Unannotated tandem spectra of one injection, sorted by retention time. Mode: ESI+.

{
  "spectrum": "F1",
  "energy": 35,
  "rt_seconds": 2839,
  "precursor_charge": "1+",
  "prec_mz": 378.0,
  "mz_array": [310.0],
  "intensity_array": [100]
}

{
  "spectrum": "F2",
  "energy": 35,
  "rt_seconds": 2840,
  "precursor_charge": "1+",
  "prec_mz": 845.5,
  "mz_array": [551.3, 535.2, 747.4, 453.3, 775.5, 552.4, 733.5, 439.3, 465.4, 533.3],
  "intensity_array": [100, 88, 16, 11, 9, 8, 6, 5, 4, 4]
}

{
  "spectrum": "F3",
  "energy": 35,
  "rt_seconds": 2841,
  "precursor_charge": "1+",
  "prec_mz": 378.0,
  "mz_array": [310.0],
  "intensity_array": [100]
}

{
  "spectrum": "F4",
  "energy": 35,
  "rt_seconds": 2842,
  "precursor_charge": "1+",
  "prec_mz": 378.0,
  "mz_array": [310.0],
  "intensity_array": [100]
}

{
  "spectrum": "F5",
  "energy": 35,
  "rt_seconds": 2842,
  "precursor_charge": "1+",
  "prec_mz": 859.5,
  "mz_array": [773.4, 841.4, 551.4, 549.3, 761.4, 693.4, 705.4, 531.3, 550.6, 533.3, 675.4, 565.2, 453.3, 747.5, 676.4, 567.4, 731.5, 743.4],
  "intensity_array": [100, 99, 44, 30, 18, 9, 8, 8, 7, 7, 6, 6, 4, 4, 4, 4, 4, 3]
}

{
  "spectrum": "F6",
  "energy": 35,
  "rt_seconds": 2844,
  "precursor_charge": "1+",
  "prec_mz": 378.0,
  "mz_array": [309.9],
  "intensity_array": [100]
}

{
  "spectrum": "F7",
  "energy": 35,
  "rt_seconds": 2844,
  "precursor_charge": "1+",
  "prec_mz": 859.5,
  "mz_array": [773.4, 841.5, 551.3, 549.3, 761.4, 693.4, 533.3, 705.4, 565.4, 675.4, 676.4, 531.4, 550.4],
  "intensity_array": [100, 60, 28, 20, 13, 9, 7, 6, 6, 5, 4, 4, 3]
}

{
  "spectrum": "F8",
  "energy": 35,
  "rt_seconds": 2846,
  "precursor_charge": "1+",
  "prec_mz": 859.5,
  "mz_array": [773.4, 841.4, 551.3, 549.3, 761.4, 693.4, 705.4, 533.3, 565.3, 675.4, 550.4, 676.4, 531.3, 567.4, 731.4],
  "intensity_array": [100, 43, 20, 15, 7, 7, 6, 6, 5, 5, 5, 4, 3, 3, 3]
}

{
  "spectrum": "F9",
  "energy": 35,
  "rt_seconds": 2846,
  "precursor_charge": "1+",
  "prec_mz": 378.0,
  "mz_array": [309.9],
  "intensity_array": [100]
}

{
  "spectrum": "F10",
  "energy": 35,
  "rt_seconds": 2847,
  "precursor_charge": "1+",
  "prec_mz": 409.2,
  "mz_array": [353.1],
  "intensity_array": [100]
}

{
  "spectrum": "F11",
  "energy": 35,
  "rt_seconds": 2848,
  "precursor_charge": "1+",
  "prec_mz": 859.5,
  "mz_array": [773.4, 841.5, 549.3, 551.3, 693.5, 550.5, 761.5, 565.3, 675.4, 533.3, 705.6, 731.4],
  "intensity_array": [100, 28, 14, 12, 7, 7, 5, 5, 5, 5, 5, 4]
}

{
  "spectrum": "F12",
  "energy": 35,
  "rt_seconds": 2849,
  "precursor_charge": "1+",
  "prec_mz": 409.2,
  "mz_array": [353.1],
  "intensity_array": [100]
}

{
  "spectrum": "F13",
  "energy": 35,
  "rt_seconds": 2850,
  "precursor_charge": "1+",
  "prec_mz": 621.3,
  "mz_array": [561.3, 593.3, 589.3, 562.3, 533.3],
  "intensity_array": [100, 28, 10, 8, 5]
}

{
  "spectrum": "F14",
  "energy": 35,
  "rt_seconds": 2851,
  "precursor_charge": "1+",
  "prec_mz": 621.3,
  "mz_array": [561.3, 593.3, 589.3, 562.3, 533.3],
  "intensity_array": [100, 27, 10, 8, 5]
}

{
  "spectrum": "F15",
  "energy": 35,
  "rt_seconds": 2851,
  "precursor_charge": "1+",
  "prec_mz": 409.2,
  "mz_array": [353.1],
  "intensity_array": [100]
}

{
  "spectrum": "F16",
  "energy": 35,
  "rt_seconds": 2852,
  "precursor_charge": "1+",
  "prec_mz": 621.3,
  "mz_array": [561.3, 593.3, 589.3, 562.3, 533.3],
  "intensity_array": [100, 27, 10, 9, 5]
}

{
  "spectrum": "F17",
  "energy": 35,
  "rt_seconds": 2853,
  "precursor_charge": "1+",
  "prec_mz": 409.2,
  "mz_array": [353.1],
  "intensity_array": [100]
}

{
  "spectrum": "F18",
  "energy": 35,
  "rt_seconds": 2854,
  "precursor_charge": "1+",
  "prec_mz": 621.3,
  "mz_array": [561.3, 593.3, 589.3, 562.3, 533.3],
  "intensity_array": [100, 30, 10, 9, 5]
}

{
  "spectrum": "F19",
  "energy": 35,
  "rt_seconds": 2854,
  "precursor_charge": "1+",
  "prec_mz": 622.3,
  "mz_array": [561.3, 562.3, 593.3, 594.3, 589.3, 590.3, 533.3],
  "intensity_array": [100, 51, 27, 15, 10, 5, 4]
}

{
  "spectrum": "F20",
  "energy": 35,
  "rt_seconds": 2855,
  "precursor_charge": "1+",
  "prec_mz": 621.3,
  "mz_array": [561.3, 593.3, 589.2, 562.3, 533.3],
  "intensity_array": [100, 28, 9, 8, 5]
}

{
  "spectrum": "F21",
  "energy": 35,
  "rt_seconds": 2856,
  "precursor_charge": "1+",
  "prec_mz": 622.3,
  "mz_array": [561.4, 562.3, 593.3, 594.3, 589.3, 590.3, 533.4, 534.3],
  "intensity_array": [100, 67, 28, 19, 10, 7, 5, 4]
}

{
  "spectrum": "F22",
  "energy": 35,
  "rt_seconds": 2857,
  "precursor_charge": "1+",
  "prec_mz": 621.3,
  "mz_array": [561.3, 593.3, 589.3, 562.2, 533.3],
  "intensity_array": [100, 29, 10, 8, 5]
}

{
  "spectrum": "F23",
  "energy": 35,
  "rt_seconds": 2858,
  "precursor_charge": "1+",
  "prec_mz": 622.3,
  "mz_array": [561.3, 562.3, 593.3, 594.3, 589.3, 590.3, 533.4],
  "intensity_array": [100, 51, 27, 15, 10, 5, 5]
}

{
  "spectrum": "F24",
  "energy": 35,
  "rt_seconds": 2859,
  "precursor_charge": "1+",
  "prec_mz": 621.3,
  "mz_array": [561.3, 593.3, 589.3, 562.3, 533.3],
  "intensity_array": [100, 28, 9, 8, 5]
}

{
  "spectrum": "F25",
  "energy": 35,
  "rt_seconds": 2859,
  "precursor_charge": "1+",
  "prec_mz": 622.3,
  "mz_array": [561.3, 562.3, 593.3, 594.3, 589.3, 533.3, 590.3, 534.3],
  "intensity_array": [100, 50, 27, 15, 10, 5, 5, 3]
}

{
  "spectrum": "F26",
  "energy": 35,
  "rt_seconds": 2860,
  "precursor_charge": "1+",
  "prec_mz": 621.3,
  "mz_array": [561.3, 593.3, 589.3, 562.3, 533.3],
  "intensity_array": [100, 28, 9, 9, 5]
}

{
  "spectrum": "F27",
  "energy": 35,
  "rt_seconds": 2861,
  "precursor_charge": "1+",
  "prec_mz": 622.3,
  "mz_array": [561.4, 562.3, 593.3, 594.3, 589.3, 590.3, 533.3, 534.3],
  "intensity_array": [100, 69, 28, 20, 11, 7, 4, 3]
}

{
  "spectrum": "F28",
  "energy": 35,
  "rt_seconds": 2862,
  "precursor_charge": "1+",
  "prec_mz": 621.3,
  "mz_array": [561.3, 593.3, 589.3, 562.3, 533.3],
  "intensity_array": [100, 27, 10, 6, 5]
}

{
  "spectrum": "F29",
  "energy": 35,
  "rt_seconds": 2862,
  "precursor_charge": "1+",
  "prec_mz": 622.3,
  "mz_array": [561.3, 562.3, 593.3, 594.3, 589.3, 590.3, 533.3],
  "intensity_array": [100, 51, 28, 15, 10, 5, 4]
}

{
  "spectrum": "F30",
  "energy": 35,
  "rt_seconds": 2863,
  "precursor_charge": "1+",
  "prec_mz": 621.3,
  "mz_array": [561.3, 593.3, 589.3, 562.3, 533.3],
  "intensity_array": [100, 27, 10, 9, 5]
}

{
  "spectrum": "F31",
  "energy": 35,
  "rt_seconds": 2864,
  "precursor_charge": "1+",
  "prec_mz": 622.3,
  "mz_array": [561.4, 562.3, 593.3, 594.3, 589.3, 590.3, 533.4],
  "intensity_array": [100, 49, 25, 15, 9, 5, 4]
}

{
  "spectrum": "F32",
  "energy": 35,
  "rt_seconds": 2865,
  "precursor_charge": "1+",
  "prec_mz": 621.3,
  "mz_array": [561.3, 593.4, 589.3, 562.2, 533.3],
  "intensity_array": [100, 27, 10, 7, 5]
}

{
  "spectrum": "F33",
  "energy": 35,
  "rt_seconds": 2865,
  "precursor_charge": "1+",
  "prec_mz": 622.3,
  "mz_array": [561.3, 562.3, 593.4, 594.3, 589.3, 590.3, 533.4],
  "intensity_array": [100, 49, 27, 15, 9, 5, 5]
}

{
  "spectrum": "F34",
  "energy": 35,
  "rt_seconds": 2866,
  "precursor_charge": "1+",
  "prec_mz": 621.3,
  "mz_array": [561.3, 593.3, 589.3, 562.3, 533.3],
  "intensity_array": [100, 30, 10, 8, 5]
}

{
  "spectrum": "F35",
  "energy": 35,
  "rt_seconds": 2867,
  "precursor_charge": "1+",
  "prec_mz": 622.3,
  "mz_array": [561.3, 562.3, 593.3, 594.3, 589.3, 590.3, 533.4],
  "intensity_array": [100, 60, 28, 18, 11, 6, 4]
}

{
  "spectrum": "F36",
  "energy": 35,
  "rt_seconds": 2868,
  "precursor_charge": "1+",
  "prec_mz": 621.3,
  "mz_array": [561.3, 593.3, 589.3, 562.4, 533.3],
  "intensity_array": [100, 28, 9, 7, 5]
}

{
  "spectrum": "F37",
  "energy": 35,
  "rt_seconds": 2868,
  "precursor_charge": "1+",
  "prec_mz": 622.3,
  "mz_array": [561.3, 562.3, 593.3, 594.3, 589.3, 590.3, 533.3],
  "intensity_array": [100, 61, 28, 18, 10, 6, 5]
}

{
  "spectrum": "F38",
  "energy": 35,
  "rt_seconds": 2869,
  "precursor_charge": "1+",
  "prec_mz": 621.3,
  "mz_array": [561.3, 593.3, 589.3, 562.4, 533.3],
  "intensity_array": [100, 28, 9, 7, 5]
}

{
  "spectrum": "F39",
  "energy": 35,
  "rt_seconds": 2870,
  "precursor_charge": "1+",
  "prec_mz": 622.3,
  "mz_array": [561.3, 562.3, 593.3, 594.3, 589.3, 590.3, 533.3, 534.3],
  "intensity_array": [100, 61, 26, 20, 10, 6, 4, 3]
}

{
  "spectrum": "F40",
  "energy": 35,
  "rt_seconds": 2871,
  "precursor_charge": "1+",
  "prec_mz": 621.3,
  "mz_array": [561.3, 593.4, 589.3, 562.3, 533.3],
  "intensity_array": [100, 28, 9, 9, 5]
}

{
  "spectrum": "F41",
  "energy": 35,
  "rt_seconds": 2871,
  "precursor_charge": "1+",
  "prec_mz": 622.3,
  "mz_array": [561.3, 562.3, 593.3, 594.3, 589.3, 590.2, 533.3, 534.3],
  "intensity_array": [100, 79, 28, 22, 10, 8, 5, 4]
}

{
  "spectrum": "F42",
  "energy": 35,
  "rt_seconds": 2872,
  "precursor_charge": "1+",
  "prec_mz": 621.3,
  "mz_array": [561.3, 593.3, 589.3, 562.3, 533.3],
  "intensity_array": [100, 27, 9, 8, 5]
}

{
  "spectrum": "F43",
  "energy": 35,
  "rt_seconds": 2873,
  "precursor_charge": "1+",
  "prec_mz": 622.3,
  "mz_array": [561.3, 562.3, 593.3, 594.3, 589.3, 590.3, 533.3],
  "intensity_array": [100, 55, 28, 16, 10, 5, 4]
}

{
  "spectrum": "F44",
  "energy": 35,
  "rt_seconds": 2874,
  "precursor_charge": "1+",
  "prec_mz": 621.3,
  "mz_array": [561.3, 593.3, 589.3, 562.2, 533.3],
  "intensity_array": [100, 29, 10, 7, 5]
}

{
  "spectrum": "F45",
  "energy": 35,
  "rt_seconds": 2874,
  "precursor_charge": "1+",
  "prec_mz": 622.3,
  "mz_array": [561.4, 562.3, 593.3, 594.3, 589.3, 533.4, 590.3],
  "intensity_array": [100, 41, 25, 12, 9, 4, 4]
}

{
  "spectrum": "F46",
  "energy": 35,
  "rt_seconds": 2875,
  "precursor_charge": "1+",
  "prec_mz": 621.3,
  "mz_array": [561.3, 593.3, 589.3, 562.3, 533.4],
  "intensity_array": [100, 28, 9, 9, 5]
}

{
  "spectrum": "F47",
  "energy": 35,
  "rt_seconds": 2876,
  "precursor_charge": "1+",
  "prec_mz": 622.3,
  "mz_array": [561.4, 562.3, 593.3, 594.3, 589.3, 590.3, 533.4],
  "intensity_array": [100, 44, 24, 15, 9, 5, 4]
}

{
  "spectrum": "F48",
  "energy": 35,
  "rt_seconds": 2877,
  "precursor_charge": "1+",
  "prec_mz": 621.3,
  "mz_array": [561.3, 593.3, 589.3, 562.3, 533.3],
  "intensity_array": [100, 29, 10, 9, 5]
}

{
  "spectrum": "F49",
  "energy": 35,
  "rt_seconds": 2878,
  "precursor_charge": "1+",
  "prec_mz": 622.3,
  "mz_array": [561.3, 562.3, 593.3, 594.3, 589.3, 533.4, 590.3],
  "intensity_array": [100, 44, 27, 13, 10, 5, 5]
}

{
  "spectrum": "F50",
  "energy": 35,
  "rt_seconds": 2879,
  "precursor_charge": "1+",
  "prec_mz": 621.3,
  "mz_array": [561.3, 593.3, 589.3, 562.3, 533.3],
  "intensity_array": [100, 27, 9, 6, 5]
}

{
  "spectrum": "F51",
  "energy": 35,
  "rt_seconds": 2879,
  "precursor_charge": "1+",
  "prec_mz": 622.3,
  "mz_array": [561.3, 562.3, 593.3, 594.3, 589.3, 590.3, 533.4],
  "intensity_array": [100, 44, 28, 13, 10, 5, 4]
}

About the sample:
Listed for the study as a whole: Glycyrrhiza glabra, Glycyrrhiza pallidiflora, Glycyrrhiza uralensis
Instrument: LTQ-FT (Thermo Fisher Scientific)
Run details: isolate: KDRI2022_SE34_GP0001; tissue: leaf; organism: Glycyrrhiza pallidiflora
Study: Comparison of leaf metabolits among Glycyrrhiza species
